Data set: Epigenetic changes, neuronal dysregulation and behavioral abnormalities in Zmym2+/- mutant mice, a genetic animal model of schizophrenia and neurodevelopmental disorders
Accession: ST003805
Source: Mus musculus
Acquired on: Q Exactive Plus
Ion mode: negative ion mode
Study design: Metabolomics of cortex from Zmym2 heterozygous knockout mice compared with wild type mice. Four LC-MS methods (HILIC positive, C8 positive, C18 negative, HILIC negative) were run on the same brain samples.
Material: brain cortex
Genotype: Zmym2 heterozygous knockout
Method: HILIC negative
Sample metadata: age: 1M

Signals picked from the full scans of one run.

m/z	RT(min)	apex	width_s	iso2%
96.969	7.98	3.8e7	4	-
78.959	8.01	4.5e7	3	-
174.947	8.01	9.9e6	9	-
176.936	8.01	8.4e6	5	-
194.947	8.01	3.5e6	6	-
168.991	8.01	2.7e6	5	-
236.903	8.01	1.9e6	5	-
96.970	8.02	3.9e7	5	1
232.903	8.02	1.6e6	8	-
78.959	8.03	4.2e7	1	-
78.959	8.04	3.6e7	1	-
234.914	8.04	4.6e6	9	-
261.073	8.05	2.0e6	5	2
78.959	8.07	2.7e7	2	-
285.073	8.13	1.8e7	6	2
303.084	8.13	9.4e6	6	2
128.035	8.13	2.2e6	5	1
78.959	8.19	7.4e6	2	-
78.959	8.22	6.0e6	1	-
96.970	8.27	3.0e6	2	-
78.959	8.31	3.5e6	2	-
154.948	8.32	9.7e6	16	-
96.970	8.32	2.3e6	1	-
78.959	8.37	2.6e6	2	-
78.959	8.44	2.1e6	3	-
154.948	8.46	1.0e7	4	-
154.948	8.50	1.1e7	3	-
78.959	8.50	1.7e6	4	-
76.970	8.69	1.5e6	3	-
129.019	8.74	3.3e6	3	-
87.009	8.74	5.7e6	2	-
173.009	8.76	2.5e6	7	-
87.009	8.76	6.1e6	3	-
85.030	8.76	3.1e6	6	-
191.020	8.77	6.1e7	6	1
111.009	8.77	3.0e7	6	1
129.019	8.77	3.8e6	3	-
94.981	8.81	1.6e6	3	-
175.043	8.82	3.1e6	229	-
154.948	8.84	1.2e7	15	-
154.948	8.89	1.3e7	5	-
85.030	8.93	1.9e6	4	-
154.948	8.95	1.2e7	2	-
85.030	8.95	2.3e6	2	1
129.019	8.95	1.9e6	3	1
196.976	8.97	4.6e6	5	4
152.987	8.97	1.5e6	5	5
154.948	9.01	1.3e7	5	-
154.948	9.07	1.3e7	3	-
76.970	9.11	1.5e6	2	-
94.981	9.13	1.5e6	4	-
154.948	9.14	1.3e7	4	-
154.948	9.21	1.4e7	2	-
154.948	9.26	1.4e7	4	-
94.981	9.31	1.6e6	3	-
154.948	9.32	1.4e7	2	-
94.981	9.34	1.6e6	2	-
154.948	9.37	1.4e7	4	-
154.948	9.42	1.4e7	3	-
154.948	9.45	1.5e7	2	-
155.947	9.45	1.5e6	4	-
94.981	9.46	1.5e6	5	-
154.948	9.51	1.4e7	5	6
94.981	9.53	1.5e6	6	-
154.948	9.60	1.4e7	3	-
154.948	9.63	1.6e7	2	-
154.948	9.65	1.7e7	2	-
155.947	9.65	1.5e6	2	-
155.947	9.67	1.7e6	3	-
94.981	9.68	1.5e6	5	-
94.981	9.71	1.6e6	2	-
154.948	9.74	1.5e7	3	-
76.970	9.75	1.6e6	2	-
94.981	9.75	1.5e6	3	-
302.052	9.78	1.8e6	4	2
338.989	9.79	2.3e6	6	-
154.948	9.81	1.7e7	4	-
155.947	9.81	1.6e6	6	-
94.981	9.84	1.5e6	3	-
154.948	9.84	1.7e7	4	-
155.947	9.84	1.7e6	2	-
155.947	9.86	1.7e6	1	-
155.947	9.87	1.5e6	2	-
94.981	9.90	1.5e6	2	-
155.947	9.94	1.7e6	3	-
154.948	9.95	1.7e7	8	7
155.947	9.97	1.6e6	4	-
94.981	9.99	1.6e6	1	-
76.970	9.99	1.6e6	2	-
154.948	10.04	1.6e7	2	-
155.947	10.04	1.7e6	2	-
155.947	10.06	1.6e6	2	-
154.948	10.08	1.6e7	2	-
154.948	10.11	1.8e7	6	-
155.947	10.11	1.8e6	4	-
155.947	10.16	1.6e6	1	-
94.981	10.17	1.7e6	3	-
155.947	10.17	1.8e6	1	-
154.948	10.20	1.8e7	1	-
155.947	10.20	1.7e6	1	-
94.981	10.20	1.6e6	1	-
155.947	10.33	1.9e6	8	-
94.981	10.35	1.6e6	2	-
154.948	10.36	1.8e7	9	-
155.947	10.36	1.8e6	1	-
155.947	10.42	1.7e6	2	-
154.948	10.45	1.8e7	8	-
94.981	10.48	1.6e6	5	-
155.947	10.49	1.9e6	3	-
94.981	10.59	1.6e6	4	-
154.948	10.62	2.0e7	14	-
155.947	10.62	2.1e6	14	-
94.981	10.76	1.7e6	4	-
154.948	10.77	2.0e7	3	7
155.947	10.77	2.0e6	3	-
76.970	10.79	1.5e6	3	-
76.970	10.81	1.5e6	1	-
94.981	10.81	1.7e6	3	-
154.948	10.84	1.9e7	3	-
155.947	10.86	2.0e6	4	-
94.981	10.87	1.6e6	2	-
154.948	10.93	2.0e7	9	-
155.947	10.93	2.0e6	5	-
94.981	10.94	1.6e6	4	-
94.981	10.98	1.5e6	8	-
154.948	11.09	1.9e7	6	-
155.947	11.10	1.9e6	6	-
155.947	11.17	1.9e6	1	-
154.948	11.18	1.9e7	3	-
155.947	11.21	2.1e6	4	-
94.981	11.21	1.6e6	3	-
94.981	11.27	1.6e6	3	-
94.981	11.31	1.5e6	4	-
154.948	11.39	2.0e7	5	-
94.981	11.42	1.6e6	3	-
154.948	11.44	1.9e7	2	-
155.947	11.45	2.0e6	2	-
94.981	11.47	1.7e6	5	-
154.948	11.54	2.0e7	14	-
155.947	11.54	2.1e6	10	-
155.947	11.65	1.9e6	4	-
154.948	11.72	2.0e7	6	-
155.947	11.72	2.0e6	2	-
155.947	11.78	2.1e6	3	-
154.948	11.84	1.9e7	4	-
155.947	11.84	1.9e6	4	-
154.948	11.91	1.9e7	4	-
155.947	11.91	2.0e6	4	-
155.947	11.96	2.0e6	4	-
154.948	12.02	2.1e7	8	-
154.948	12.07	1.9e7	2	-
154.948	12.10	2.1e7	4	6
155.947	12.10	2.1e6	11	-
154.948	12.19	1.9e7	3	-
94.981	12.24	1.6e6	2	-
154.948	12.25	2.0e7	3	-
155.947	12.28	1.8e6	1	-
155.947	12.31	1.9e6	2	-
154.948	12.35	1.9e7	6	-
155.947	12.35	1.9e6	3	-
155.947	12.38	2.0e6	2	-
94.981	12.39	1.5e6	4	-
154.948	12.42	2.0e7	4	-
154.948	12.49	1.9e7	4	-
155.947	12.49	1.9e6	3	-
154.948	12.54	2.0e7	2	-
154.948	12.62	2.1e7	11	-
155.947	12.62	2.1e6	7	-
76.970	12.63	1.5e6	4	-
94.981	12.63	1.6e6	1	-
155.947	12.72	2.1e6	4	-
154.948	12.74	2.1e7	3	-
292.892	12.74	8.0e6	211	-
370.869	12.74	2.2e6	169	-
155.947	12.74	2.0e6	8	-
293.891	12.74	1.7e6	199	-
154.948	12.80	1.9e7	3	-
154.948	12.85	2.0e7	2	-
154.948	12.93	2.1e7	5	-
154.948	12.97	2.0e7	2	-
155.947	12.97	2.0e6	8	-
155.947	13.01	2.0e6	1	-
154.948	13.05	2.1e7	4	-
155.947	13.06	2.1e6	4	-
94.981	13.08	1.6e6	12	-
154.948	13.11	2.1e7	4	-
155.947	13.11	2.1e6	6	-
154.948	13.14	2.1e7	4	-
155.947	13.25	2.2e6	7	-
94.981	13.29	1.6e6	4	-
154.948	13.30	2.2e7	7	7
154.948	13.37	2.1e7	1	-
155.947	13.39	2.1e6	6	-
154.948	13.42	2.2e7	1	-
155.947	13.43	2.1e6	2	-
155.947	13.45	2.1e6	4	-
154.948	13.50	2.1e7	3	-
155.947	13.52	2.0e6	2	-
155.947	13.55	2.0e6	2	-
154.948	13.57	2.3e7	3	-
232.925	13.57	1.3e7	250	-
155.947	13.57	2.4e6	1	-
154.948	13.64	2.2e7	4	-
155.947	13.64	2.2e6	4	-
154.948	13.68	2.0e7	2	-
155.947	13.68	2.0e6	2	-
154.948	13.74	2.0e7	4	-
94.981	13.76	1.5e6	2	-
155.947	13.77	2.2e6	6	-
154.948	13.81	2.2e7	5	-
94.981	13.82	1.9e6	2	-
76.970	13.82	1.7e6	3	-
154.948	13.84	2.3e7	2	-
155.947	13.84	2.3e6	1	-
76.970	13.84	1.9e6	2	-
94.981	13.84	2.0e6	2	-
76.970	13.87	1.9e6	1	-
154.948	13.88	2.7e7	2	-
174.955	13.88	2.2e6	323	-
233.924	13.88	1.9e6	241	-
94.981	13.89	2.1e6	3	-
76.970	13.90	2.4e6	3	-
155.947	13.91	2.5e6	5	-
172.958	13.92	3.3e7	329	-
76.970	13.92	2.3e6	1	-
154.948	13.93	2.6e7	7	-
173.958	13.93	3.3e6	330	-
155.947	13.93	2.6e6	2	-
156.944	13.93	1.7e6	22	-
76.970	13.97	2.7e6	3	-
94.981	13.97	2.7e6	6	-
155.947	13.98	2.4e6	3	-
76.970	14.00	2.5e6	3	-
154.948	14.02	2.4e7	2	-
155.947	14.02	2.4e6	1	-
156.944	14.02	1.5e6	3	-
94.981	14.03	2.4e6	2	-
154.948	14.05	2.2e7	1	-
155.947	14.05	2.2e6	2	-
154.948	14.07	2.2e7	3	-
76.970	14.09	2.5e6	4	-
155.947	14.11	2.3e6	3	-
94.981	14.11	2.5e6	5	-
76.970	14.12	2.4e6	2	-
76.970	14.13	2.8e6	2	-
94.981	14.14	2.5e6	2	-
155.947	14.15	2.1e6	1	-
154.948	14.16	2.2e7	2	-
94.981	14.17	2.5e6	3	-
76.970	14.17	2.6e6	3	-
155.947	14.19	2.3e6	2	-
154.948	14.20	2.2e7	2	-
76.970	14.21	2.8e6	2	-
94.981	14.21	2.5e6	1	-
154.948	14.22	2.3e7	2	7
155.947	14.22	2.3e6	2	-
155.947	14.24	2.4e6	4	-
122.976	14.24	1.6e6	2	-
76.970	14.26	3.0e6	2	-
94.981	14.28	2.7e6	2	-
154.948	14.29	2.1e7	2	-
94.981	14.31	2.6e6	1	-
122.976	14.32	1.7e6	3	-
154.948	14.34	2.2e7	5	-
94.981	14.34	2.8e6	3	-
155.947	14.34	2.3e6	5	-
76.970	14.35	3.0e6	2	-
154.948	14.39	2.0e7	1	-
76.970	14.40	3.2e6	2	-
94.981	14.40	2.8e6	3	-
255.233	14.40	2.3e6	11	2
122.976	14.41	1.7e6	5	-
154.948	14.44	2.1e7	3	-
155.947	14.44	2.2e6	5	-
122.976	14.44	1.7e6	6	-
76.970	14.45	3.4e6	3	-
94.981	14.45	2.9e6	5	-
154.948	14.49	2.0e7	1	-
155.947	14.49	2.2e6	2	-
76.970	14.49	3.5e6	4	-
283.265	14.49	1.9e6	9	-
154.948	14.52	2.1e7	2	-
155.947	14.52	2.1e6	1	-
122.976	14.53	1.6e6	2	-
76.970	14.56	4.0e6	5	-
94.981	14.57	3.0e6	3	-
155.947	14.58	2.0e6	3	-
122.976	14.60	1.5e6	7	-
155.947	14.62	2.0e6	9	-
76.970	14.63	3.3e6	2	-
76.970	14.65	4.7e6	3	-
94.981	14.65	3.4e6	7	-
154.948	14.69	1.9e7	3	-
76.970	14.73	3.9e6	2	-
154.948	14.74	1.8e7	2	-
94.981	14.74	3.5e6	1	-
154.948	14.77	1.8e7	6	-
155.947	14.78	1.9e6	6	-
76.970	14.83	5.0e6	6	-
94.981	14.83	3.4e6	9	-
155.947	14.87	1.8e6	2	-
76.970	14.88	5.2e6	2	-
154.948	14.90	1.7e7	4	-
76.970	14.93	5.4e6	4	-
155.947	14.93	1.8e6	5	-
154.948	14.94	1.8e7	2	-
76.970	15.00	5.6e6	2	-
94.981	15.01	3.2e6	8	-
155.947	15.01	1.7e6	5	-
76.970	15.02	5.3e6	2	-
155.947	15.07	1.5e6	1	-
155.947	15.09	1.6e6	2	-
76.970	15.13	5.3e6	1	-
154.948	15.13	1.5e7	19	-
94.981	15.15	2.9e6	1	-
76.970	15.15	5.4e6	2	-
94.981	15.17	2.9e6	1	-
94.981	15.19	3.1e6	6	-
76.970	15.19	5.7e6	2	-
76.970	15.24	5.3e6	1	-
76.970	15.26	5.9e6	1	-
76.970	15.29	5.8e6	2	-
94.981	15.31	2.8e6	2	-
76.970	15.32	5.9e6	3	-
76.970	15.35	6.0e6	1	-
94.981	15.35	2.8e6	1	-
94.981	15.37	2.9e6	2	-
76.970	15.39	6.1e6	3	-
90.986	15.40	1.5e6	11	-
108.996	15.41	3.2e6	24	-
94.981	15.41	2.9e6	7	-
76.970	15.42	5.9e6	1	-
108.996	15.43	3.3e6	1	-
90.986	15.43	1.8e6	3	-
76.970	15.44	5.7e6	1	-
154.948	15.46	1.2e7	2	-
76.970	15.47	5.6e6	2	-
154.948	15.47	1.2e7	30	-
76.970	15.49	6.5e6	4	-
108.996	15.49	3.6e6	4	-
90.986	15.49	1.8e6	1	-
76.970	15.54	6.5e6	2	-
76.970	15.54	6.6e6	1	-
94.981	15.54	2.7e6	5	-
76.970	15.56	6.9e6	1	-
76.970	15.58	6.5e6	3	-
94.981	15.62	2.6e6	2	-
90.986	15.62	2.2e6	9	-
108.996	15.62	4.1e6	9	-
94.981	15.68	2.6e6	3	-
175.043	15.69	9.8e6	96	-
76.970	15.70	7.1e6	2	-
108.996	15.70	4.7e6	7	-
94.981	15.70	2.6e6	1	-
76.970	15.72	7.1e6	4	-
90.986	15.75	2.6e6	2	-
94.981	15.80	2.5e6	2	-
76.970	15.81	7.4e6	4	-
76.970	15.82	7.0e6	1	-
207.070	15.82	3.3e6	93	-
94.981	15.89	2.3e6	3	-
76.970	15.89	7.4e6	2	-
168.963	15.90	3.6e6	44	-
90.986	15.90	3.3e6	12	-
76.970	15.90	7.5e6	4	-
76.970	15.91	7.0e6	2	-
76.970	15.92	7.7e6	2	-
182.021	15.93	2.2e6	85	-
123.012	15.93	1.6e6	6	-
76.970	15.94	7.6e6	2	-
108.996	15.95	5.4e6	13	-
94.981	15.95	2.5e6	3	-
76.970	15.96	7.7e6	2	-
186.974	15.96	4.9e6	58	-
94.981	15.96	2.5e6	1	-
